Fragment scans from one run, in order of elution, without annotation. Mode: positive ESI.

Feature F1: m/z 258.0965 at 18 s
BEGIN PEAKS
258.099,3;
184.054,33;
169.036,2;
166.042,5;
144.075,3;
143.057,3;
142.060,2;
130.027,2;
125.017,9;
124.975,68;
124.014,100;
114.028,2;
105.082,4;
104.079,49;
98.955,9;
86.066,15;
84.998,4;
84.051,2;
84.015,4;
80.019,3
END PEAKS

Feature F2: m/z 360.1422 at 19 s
BEGIN PEAKS
226.057,4;
181.987,5;
180.066,6;
175.036,7;
163.039,15;
160.997,4;
146.030,5;
145.027,51;
140.012,5;
136.037,4;
127.014,62;
118.059,5;
115.013,14;
109.001,19;
103.011,8;
99.016,11;
96.999,25;
91.009,10;
87.013,5;
86.002,4;
84.998,100;
81.002,11;
72.996,5;
72.050,4
END PEAKS

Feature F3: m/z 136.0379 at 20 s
BEGIN PEAKS
136.038,54;
119.010,100;
109.024,9;
94.012,5;
91.995,10;
91.025,11
END PEAKS

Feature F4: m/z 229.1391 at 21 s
BEGIN PEAKS
229.139,81;
183.092,6;
170.059,3;
165.081,14;
143.066,4;
142.063,100;
140.046,4;
138.067,3;
137.083,4;
126.068,2;
124.050,8;
116.043,2;
114.065,2;
114.029,8;
98.032,2;
96.052,5;
84.050,5;
84.014,3;
70.031,11
END PEAKS

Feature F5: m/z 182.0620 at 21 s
BEGIN PEAKS
180.081,3;
163.977,6;
147.021,4;
138.058,3;
137.053,3;
136.052,53;
136.012,3;
124.023,3;
123.019,38;
122.033,2;
120.025,3;
119.982,6;
119.023,62;
118.039,13;
117.030,3;
112.025,2;
109.037,2;
108.052,3;
107.021,15;
103.027,5;
96.020,3;
95.020,55;
94.013,2;
92.028,4;
91.024,100;
84.051,2
END PEAKS

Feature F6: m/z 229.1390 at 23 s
BEGIN PEAKS
229.139,76;
170.061,4;
143.066,5;
142.063,100;
124.051,5;
116.045,3;
114.066,5;
114.028,11;
98.032,5;
96.052,9;
84.050,2;
70.032,17
END PEAKS

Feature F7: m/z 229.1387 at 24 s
BEGIN PEAKS
229.139,86;
170.060,6;
143.066,8;
142.063,100;
124.051,4;
114.064,5;
114.028,13;
98.031,5;
96.052,6;
84.051,2;
70.032,20
END PEAKS

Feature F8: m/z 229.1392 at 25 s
BEGIN PEAKS
229.139,79;
170.060,6;
143.068,4;
142.063,100;
126.066,3;
124.050,5;
116.044,3;
114.064,5;
114.028,9;
96.052,11;
70.032,16
END PEAKS

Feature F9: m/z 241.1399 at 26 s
BEGIN PEAKS
241.140,100;
225.978,1;
213.142,2;
197.084,1;
196.079,13;
178.068,1;
168.082,4;
165.031,1;
160.052,1;
155.011,1;
151.017,1;
144.079,2;
138.070,1;
128.081,4;
126.064,1;
126.029,1;
118.038,1;
114.029,2;
98.069,2;
95.020,1;
84.051,5;
82.006,1
END PEAKS

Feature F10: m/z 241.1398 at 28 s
BEGIN PEAKS
241.139,100;
213.141,2;
197.112,2;
196.078,14;
168.083,2;
163.979,2;
144.078,3;
137.991,2;
128.084,5;
126.030,2;
120.064,2;
98.068,2;
94.036,2;
84.050,7
END PEAKS

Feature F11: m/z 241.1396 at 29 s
BEGIN PEAKS
241.140,100;
196.079,13;
166.064,6;
165.031,6;
148.020,6;
135.019,5;
126.030,7;
114.027,8;
107.022,7;
91.025,8
END PEAKS

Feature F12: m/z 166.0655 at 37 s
BEGIN PEAKS
121.057,7;
120.055,100;
119.048,3;
107.021,3;
104.029,8;
103.026,92;
95.020,2;
93.041,8;
91.024,14;
79.023,6;
77.006,6
END PEAKS

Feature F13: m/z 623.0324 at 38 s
BEGIN PEAKS
623.031,100;
558.016,32;
541.008,10;
540.004,91;
478.984,5;
477.986,36;
475.990,21;
457.980,5;
455.982,19;
415.967,12;
413.973,14;
393.966,20;
353.947,4;
351.953,7;
333.941,4;
331.944,10;
329.948,4;
289.932,7;
287.936,4;
269.924,4;
125.966,4
END PEAKS

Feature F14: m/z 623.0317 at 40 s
BEGIN PEAKS
623.032,100;
558.016,29;
541.005,9;
540.004,86;
478.984,4;
477.987,35;
475.989,20;
457.979,6;
455.982,18;
415.967,14;
413.971,14;
395.960,4;
393.963,22;
353.946,5;
351.951,9;
331.945,11;
329.950,4;
311.936,4;
290.916,5;
289.932,6;
269.924,4
END PEAKS

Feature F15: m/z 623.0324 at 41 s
BEGIN PEAKS
623.032,100;
558.015,32;
541.007,10;
540.004,94;
477.986,38;
475.990,23;
457.979,5;
455.982,18;
415.967,13;
413.972,13;
393.964,23;
353.948,6;
351.952,8;
331.944,11;
290.917,5;
289.932,7;
269.923,4
END PEAKS

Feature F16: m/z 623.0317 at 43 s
BEGIN PEAKS
623.032,100;
558.016,34;
541.007,12;
540.004,96;
477.986,38;
475.990,24;
457.978,5;
455.983,18;
415.966,13;
413.969,14;
393.964,21;
353.946,5;
351.953,7;
331.945,11;
290.914,4;
289.932,8;
287.935,4
END PEAKS

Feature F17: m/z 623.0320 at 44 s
BEGIN PEAKS
623.031,100;
558.015,28;
541.006,8;
540.004,93;
478.983,5;
477.985,36;
475.989,22;
457.978,5;
455.982,17;
415.966,11;
413.970,12;
395.959,5;
393.964,20;
373.957,4;
353.946,4;
351.952,9;
331.944,12;
291.927,4;
290.914,4;
289.931,7;
269.923,4
END PEAKS

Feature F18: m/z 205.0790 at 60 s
BEGIN PEAKS
188.051,9;
170.040,13;
159.069,14;
147.042,9;
146.037,100;
144.058,39;
144.019,6;
143.050,49;
142.041,21;
132.057,14;
130.041,11;
119.041,10;
118.039,100;
117.029,14;
116.036,5;
115.028,24;
91.025,11
END PEAKS

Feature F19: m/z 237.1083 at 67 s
BEGIN PEAKS
201.907,4;
200.016,9;
192.083,13;
186.913,4;
172.021,15;
168.908,4;
166.065,9;
146.000,5;
133.075,5;
132.056,26;
120.055,100;
116.023,5;
115.026,4;
105.042,13;
103.028,8
END PEAKS

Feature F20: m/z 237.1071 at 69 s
BEGIN PEAKS
200.017,17;
192.083,8;
172.016,10;
166.066,11;
132.056,19;
130.041,7;
121.057,10;
120.055,100;
119.047,5;
116.024,9;
105.042,7;
103.025,6
END PEAKS

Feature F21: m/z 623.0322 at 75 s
BEGIN PEAKS
623.032,100;
558.014,27;
541.007,9;
540.004,91;
478.983,4;
477.985,37;
475.990,22;
457.979,6;
455.984,21;
415.967,12;
413.971,12;
395.958,4;
393.964,20;
353.948,4;
351.953,9;
333.942,4;
331.945,11;
290.915,4;
289.932,7;
269.923,5
END PEAKS

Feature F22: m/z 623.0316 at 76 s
BEGIN PEAKS
623.031,100;
558.015,33;
541.006,11;
540.004,92;
478.985,5;
477.986,34;
475.990,21;
457.976,6;
455.984,20;
415.968,13;
413.971,13;
395.959,4;
393.964,20;
373.958,5;
353.947,4;
351.952,8;
333.941,4;
331.945,13;
291.929,4;
290.916,4;
289.933,7;
269.924,4;
125.966,4
END PEAKS

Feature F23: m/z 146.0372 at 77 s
BEGIN PEAKS
146.037,100;
128.024,9;
117.029,5;
91.025,21;
84.929,5
END PEAKS

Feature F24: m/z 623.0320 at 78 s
BEGIN PEAKS
623.032,100;
558.015,28;
541.007,10;
540.005,95;
477.986,34;
475.990,19;
457.980,6;
455.982,18;
415.967,12;
413.971,11;
395.961,4;
393.964,19;
373.957,4;
353.947,4;
351.952,7;
331.944,10;
289.932,7;
269.923,4
END PEAKS

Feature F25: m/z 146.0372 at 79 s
BEGIN PEAKS
146.037,100;
128.024,9;
118.039,11;
117.031,8;
104.024,7;
91.025,19;
77.006,4
END PEAKS

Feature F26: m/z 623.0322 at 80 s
BEGIN PEAKS
623.032,100;
559.020,5;
558.015,31;
541.005,10;
540.005,93;
477.986,37;
475.990,21;
457.979,7;
455.983,19;
415.966,12;
413.971,13;
393.964,24;
353.947,5;
351.952,8;
331.944,12;
291.926,4;
290.915,4;
289.932,6;
287.936,4;
269.924,5
END PEAKS

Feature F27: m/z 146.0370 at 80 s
BEGIN PEAKS
146.037,100;
128.023,10;
117.029,7;
104.023,11;
91.023,8;
77.008,6
END PEAKS

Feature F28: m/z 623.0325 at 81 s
BEGIN PEAKS
623.032,100;
558.015,30;
541.007,10;
540.004,90;
478.981,4;
477.986,39;
475.991,22;
457.980,6;
455.983,18;
415.966,13;
413.972,13;
395.961,4;
393.964,23;
373.956,4;
353.946,5;
351.951,7;
331.945,11;
329.948,4;
291.929,4;
289.932,5
END PEAKS

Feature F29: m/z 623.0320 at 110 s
BEGIN PEAKS
623.031,100;
558.015,30;
541.006,10;
540.004,93;
478.982,4;
477.985,37;
475.989,22;
457.978,5;
455.983,19;
415.966,14;
413.970,15;
395.960,4;
393.964,22;
373.955,4;
353.946,6;
352.938,4;
351.952,8;
333.940,5;
331.945,14;
329.950,4;
291.928,4;
290.914,5;
289.931,6;
287.935,4;
269.924,4
END PEAKS

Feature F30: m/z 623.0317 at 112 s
BEGIN PEAKS
623.031,100;
558.016,31;
541.008,11;
540.004,96;
477.986,37;
475.990,22;
457.979,8;
455.983,19;
415.968,13;
413.971,16;
395.962,4;
393.963,24;
353.948,4;
352.937,4;
351.952,8;
333.942,4;
331.944,12;
329.949,4;
291.927,5;
290.916,4;
289.932,6;
287.937,4;
269.925,5;
125.966,4
END PEAKS

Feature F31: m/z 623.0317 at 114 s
BEGIN PEAKS
623.031,100;
559.017,4;
558.015,34;
541.007,10;
540.004,93;
478.987,4;
477.985,37;
475.990,24;
457.979,6;
455.983,21;
415.965,14;
413.971,15;
393.964,22;
353.948,5;
351.952,8;
331.944,10;
291.928,4;
290.916,4;
289.931,6;
269.924,5;
125.967,4
END PEAKS

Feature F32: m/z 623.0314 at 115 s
BEGIN PEAKS
623.031,100;
558.015,31;
541.007,10;
540.005,97;
478.983,4;
477.985,38;
475.990,22;
457.979,7;
455.983,22;
415.967,13;
413.972,15;
395.958,5;
393.964,23;
373.957,5;
353.948,6;
351.952,10;
333.941,4;
331.945,11;
329.950,5;
291.927,5;
290.916,4;
289.932,8;
269.924,5;
125.967,4
END PEAKS

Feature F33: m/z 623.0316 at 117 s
BEGIN PEAKS
623.031,100;
558.014,32;
541.006,10;
540.004,96;
478.986,4;
477.985,37;
475.990,20;
457.979,5;
455.983,18;
415.967,12;
413.971,11;
395.959,4;
393.964,22;
353.947,4;
351.952,9;
331.944,12;
329.948,4;
291.926,4;
290.918,4;
289.931,6;
287.936,4;
269.925,4
END PEAKS

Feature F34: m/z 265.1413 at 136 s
BEGIN PEAKS
166.064,20;
160.015,5;
121.060,12;
120.055,100;
103.025,6;
79.024,5;
73.051,5;
72.048,41
END PEAKS

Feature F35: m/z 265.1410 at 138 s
BEGIN PEAKS
166.066,14;
149.073,5;
147.032,6;
120.055,100;
103.028,10;
72.049,45
END PEAKS

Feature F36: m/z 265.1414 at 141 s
BEGIN PEAKS
221.028,5;
166.066,16;
147.093,6;
131.061,8;
121.056,6;
120.055,100;
116.043,9;
105.043,7;
103.025,8;
81.038,6;
72.049,19;
71.051,5;
70.033,6
END PEAKS

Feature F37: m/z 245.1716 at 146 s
BEGIN PEAKS
226.986,3;
225.983,12;
207.972,5;
163.979,4;
162.032,6;
151.020,3;
131.062,3;
102.064,3;
95.021,3;
91.982,3;
87.069,4;
86.066,100;
69.037,11
END PEAKS

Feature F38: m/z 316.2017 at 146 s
BEGIN PEAKS
316.199,21;
229.059,4;
211.066,4;
173.108,13;
159.092,9;
128.082,17;
124.094,5;
123.091,22;
115.012,10;
114.064,5;
102.064,100;
95.056,5;
86.066,7;
84.998,4;
84.051,11;
81.038,17
END PEAKS

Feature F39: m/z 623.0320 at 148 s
BEGIN PEAKS
623.032,100;
558.015,27;
541.006,10;
540.004,84;
478.984,4;
477.986,34;
475.990,20;
457.978,6;
455.983,16;
415.966,11;
413.972,12;
395.960,4;
393.963,18;
353.947,4;
351.952,6;
331.944,9;
289.932,6
END PEAKS

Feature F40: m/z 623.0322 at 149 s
BEGIN PEAKS
623.032,100;
558.015,31;
541.007,11;
540.005,91;
477.986,34;
475.990,19;
457.981,6;
455.983,17;
415.966,12;
413.971,12;
393.964,19;
353.948,4;
351.953,7;
331.945,9;
290.917,4;
289.932,6;
125.967,4
END PEAKS

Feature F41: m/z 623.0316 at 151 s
BEGIN PEAKS
623.032,100;
559.020,4;
558.016,31;
541.007,11;
540.004,97;
477.986,36;
475.990,21;
457.981,6;
455.983,20;
415.967,12;
413.971,16;
395.958,4;
393.964,20;
373.956,4;
353.949,4;
351.952,9;
331.945,12;
329.949,5;
291.926,4;
290.915,4;
289.931,7;
287.935,4;
269.924,5
END PEAKS

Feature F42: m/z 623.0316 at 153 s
BEGIN PEAKS
623.031,100;
558.015,29;
541.008,9;
540.004,88;
478.985,4;
477.985,37;
475.989,21;
457.979,6;
455.984,19;
415.967,12;
413.971,15;
395.958,4;
393.964,22;
373.957,5;
353.946,6;
351.952,7;
333.940,4;
331.944,12;
329.947,4;
291.929,4;
290.914,4;
289.932,5;
287.935,4;
269.924,4
END PEAKS

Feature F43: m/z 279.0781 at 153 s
BEGIN PEAKS
279.080,13;
214.100,2;
213.096,20;
206.023,2;
205.028,3;
204.026,55;
186.014,25;
157.984,2;
155.990,54;
125.064,5;
125.046,4;
124.061,100;
123.053,3;
122.045,11;
110.033,4;
109.020,4;
108.017,63;
107.032,4;
96.016,3;
95.032,5;
93.029,3;
92.020,19;
81.014,2;
65.005,2
END PEAKS

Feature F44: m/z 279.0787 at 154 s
BEGIN PEAKS
279.078,12;
213.097,21;
206.023,2;
205.029,4;
204.026,55;
187.016,2;
186.014,29;
157.986,2;
156.992,4;
155.989,51;
125.065,6;
125.046,5;
124.062,100;
123.053,3;
122.046,9;
110.032,3;
109.020,5;
108.017,68;
107.032,4;
95.031,6;
92.020,28;
65.004,2
END PEAKS

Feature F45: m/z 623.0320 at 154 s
BEGIN PEAKS
623.032,100;
558.015,26;
541.008,10;
540.004,84;
477.986,31;
475.990,18;
457.980,5;
455.984,16;
415.966,12;
413.970,10;
393.964,18;
373.956,4;
353.946,5;
351.951,8;
331.945,9;
290.917,4;
289.932,6
END PEAKS

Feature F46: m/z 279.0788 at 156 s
BEGIN PEAKS
279.079,10;
214.099,3;
213.097,22;
206.025,2;
205.029,5;
204.026,53;
186.014,28;
156.992,3;
155.990,52;
125.065,7;
125.048,3;
124.062,100;
123.053,4;
122.045,11;
110.033,3;
109.021,4;
108.017,64;
107.033,4;
95.031,5;
93.025,3;
92.020,28;
65.005,2
END PEAKS

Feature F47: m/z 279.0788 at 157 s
BEGIN PEAKS
279.079,13;
214.099,2;
213.096,23;
206.025,2;
205.028,6;
204.026,62;
186.014,25;
155.989,44;
125.064,6;
125.046,5;
124.061,100;
123.054,4;
122.045,11;
120.053,2;
110.033,2;
109.020,6;
108.017,71;
107.033,3;
95.031,6;
93.025,2;
92.020,29;
80.018,2;
65.005,2
END PEAKS

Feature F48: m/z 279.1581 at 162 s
BEGIN PEAKS
213.095,4;
204.028,9;
187.072,3;
186.012,3;
184.054,3;
173.053,4;
171.095,3;
166.066,4;
157.993,3;
155.989,8;
149.076,4;
149.038,4;
133.078,3;
124.061,7;
121.061,3;
121.039,4;
120.055,69;
117.044,3;
108.018,11;
105.042,4;
103.027,4;
87.068,5;
86.066,100;
69.037,8
END PEAKS

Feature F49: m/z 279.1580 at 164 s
BEGIN PEAKS
238.044,4;
213.094,4;
191.089,4;
188.053,4;
186.016,4;
175.054,4;
169.073,4;
166.066,12;
161.073,4;
156.069,6;
155.987,7;
151.017,4;
149.037,7;
145.079,5;
133.075,6;
131.062,8;
131.026,4;
124.062,15;
123.019,4;
121.058,10;
120.055,100;
119.057,6;
108.016,8;
107.023,4;
105.040,4;
87.068,4;
86.066,89;
69.037,9
END PEAKS

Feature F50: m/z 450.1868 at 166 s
BEGIN PEAKS
306.064,17;
288.052,20;
256.080,11;
239.047,5;
231.025,8;
218.105,5;
211.056,6;
203.088,5;
200.060,8;
199.054,49;
195.024,21;
181.040,22;
177.998,32;
177.013,84;
175.059,6;
173.076,6;
159.986,5;
154.026,4;
153.044,27;
146.039,7;
145.038,100;
136.017,9;
131.023,12;
130.025,72;
127.025,9;
120.057,7;
99.027,33;
84.013,10
END PEAKS

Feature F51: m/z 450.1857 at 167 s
BEGIN PEAKS
306.067,7;
289.045,5;
288.052,15;
274.090,8;
257.063,5;
256.079,13;
243.023,6;
231.030,10;
211.057,5;
199.054,60;
195.025,20;
181.041,18;
179.004,5;
177.998,19;
177.013,74;
175.059,7;
159.063,7;
153.044,22;
146.040,14;
145.038,100;
136.016,7;
131.023,12;
130.025,72;
127.024,8;
120.055,6;
99.027,43;
91.987,7;
84.014,7
END PEAKS

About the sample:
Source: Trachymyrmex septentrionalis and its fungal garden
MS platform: impact HD
Material: fungus garden
Latitude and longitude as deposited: 34.59 N, 78.45 W
Extract: dichloromethane:methanol 2:1
Project: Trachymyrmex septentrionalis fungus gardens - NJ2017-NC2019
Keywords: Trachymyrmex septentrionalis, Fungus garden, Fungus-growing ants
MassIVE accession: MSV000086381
